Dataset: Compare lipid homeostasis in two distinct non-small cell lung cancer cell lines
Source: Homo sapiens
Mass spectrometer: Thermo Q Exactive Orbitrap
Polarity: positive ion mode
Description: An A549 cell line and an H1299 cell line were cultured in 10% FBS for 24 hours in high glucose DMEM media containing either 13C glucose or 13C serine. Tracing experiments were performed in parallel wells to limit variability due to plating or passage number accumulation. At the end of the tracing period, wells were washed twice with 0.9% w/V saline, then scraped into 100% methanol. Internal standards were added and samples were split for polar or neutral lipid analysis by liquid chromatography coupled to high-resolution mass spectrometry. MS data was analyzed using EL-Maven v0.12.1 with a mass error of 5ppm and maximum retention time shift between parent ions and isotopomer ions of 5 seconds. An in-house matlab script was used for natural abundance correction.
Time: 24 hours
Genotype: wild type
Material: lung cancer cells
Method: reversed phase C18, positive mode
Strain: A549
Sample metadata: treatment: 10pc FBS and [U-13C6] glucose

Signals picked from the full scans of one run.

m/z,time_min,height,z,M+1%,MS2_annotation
606.5690,1.05,1.1e7,-,-,
608.5660,1.05,8.9e6,-,-,
798.4159,1.05,7.5e6,-,-,
604.5720,1.05,6.4e6,-,-,
796.4188,1.05,6.2e6,-,-,
666.5247,1.05,5.9e6,-,-,
800.4129,1.05,5.7e6,-,-,
664.5275,1.05,5.5e6,-,-,
506.6257,1.05,4.9e6,-,-,
564.5844,1.05,4.7e6,-,-,
610.5631,1.05,4.7e6,-,-,
504.6285,1.05,3.9e6,-,-,
446.6702,1.05,3.8e6,-,-,
802.4100,1.05,3.7e6,-,-,
448.6671,1.05,3.7e6,-,-,
662.5309,1.05,3.7e6,-,-,
622.5431,1.05,3.6e6,-,-,
272.7943,1.05,3.5e6,-,-,
454.7406,1.06,4.0e6,-,-,
209.0726,1.08,4.7e7,-,-,
211.0882,1.08,1.7e7,-,-,
220.9094,1.08,1.0e7,-,-,
420.8264,1.08,8.2e6,-,-,
225.0466,1.08,7.6e6,-,-,
222.9064,1.08,7.4e6,-,-,
418.8294,1.08,6.0e6,-,-,
618.7470,1.08,5.5e6,-,-,
478.7851,1.08,4.8e6,-,-,
536.7439,1.08,4.6e6,-,-,
203.0526,1.08,4.5e6,-,-,
620.7440,1.08,4.2e6,-,-,
280.8648,1.08,4.1e6,-,-,
278.8678,1.08,4.1e6,-,-,
676.7058,1.08,4.1e6,-,-,
396.7820,1.08,4.0e6,-,-,
596.6997,1.08,3.9e6,-,-,
422.8234,1.08,3.9e6,-,-,
227.0621,1.08,3.8e6,-,-,
538.7408,1.08,3.7e6,-,-,
594.7026,1.08,3.7e6,-,-,
678.7025,1.08,3.6e6,-,-,
208.0694,1.08,3.5e6,-,-,
442.8739,1.09,1.2e7,1,6,
584.8328,1.09,7.9e6,-,-,
642.7914,1.09,7.1e6,-,-,
560.7883,1.09,6.6e6,-,-,
502.8296,1.09,6.6e6,-,-,
724.7947,1.09,6.3e6,-,-,
582.8357,1.09,5.8e6,-,-,
700.7501,1.09,5.4e6,-,-,
500.8326,1.09,5.2e6,-,-,
702.7473,1.09,4.5e6,-,-,
782.7532,1.09,4.5e6,1,19,
644.7884,1.09,4.3e6,-,-,
446.8677,1.09,4.2e6,-,-,
640.7944,1.09,4.1e6,-,-,
558.7912,1.09,4.1e6,-,-,
840.7116,1.09,4.1e6,-,-,
842.7092,1.09,4.0e6,-,-,
562.7854,1.09,3.9e6,-,-,
722.7974,1.09,3.9e6,-,-,
758.7088,1.09,3.7e6,-,-,
760.7058,1.09,3.6e6,-,-,
504.8265,1.09,3.4e6,-,-,
244.9538,1.10,6.6e7,1,5,
280.0918,1.10,1.5e7,-,-,C8H20NO6P [M+Na]+
283.1018,1.10,1.2e7,-,-,
526.8741,1.10,8.4e6,1,8,
296.0657,1.10,8.1e6,-,-,
384.9152,1.10,8.0e6,-,-,
524.8771,1.10,7.9e6,-,-,
666.8359,1.10,7.5e6,1,14,
299.0756,1.10,6.2e6,-,-,
664.8389,1.10,5.6e6,-,-,
806.7977,1.10,5.4e6,1,18,
386.9121,1.10,5.0e6,-,-,
362.0946,1.10,4.8e6,-,-,
365.1048,1.10,4.3e6,-,-,
864.7561,1.10,4.2e6,-,-,
726.7918,1.10,4.0e6,-,-,
586.8298,1.10,3.7e6,-,-,
466.9184,1.12,2.0e7,1,10,
260.9277,1.12,1.9e7,-,-,
606.8801,1.12,8.6e6,1,14,
355.0459,1.12,7.6e6,-,-,
601.0554,1.12,7.3e6,1,23,
748.8391,1.12,6.8e6,1,17,
580.0007,1.12,6.1e6,1,13,
830.8424,1.12,6.0e6,1,20,
746.8421,1.12,5.5e6,1,19,
519.0522,1.12,5.1e6,1,20,
333.9915,1.12,4.6e6,-,-,
408.9597,1.13,2.4e7,1,9,
548.9215,1.13,1.3e7,1,10,
770.8862,1.13,8.1e6,1,19,
262.9249,1.13,8.1e6,-,-,
688.8831,1.13,8.1e6,1,13,
852.8893,1.13,5.8e6,1,26,
482.8924,1.13,4.8e6,-,-,
828.8449,1.13,4.5e6,1,20,
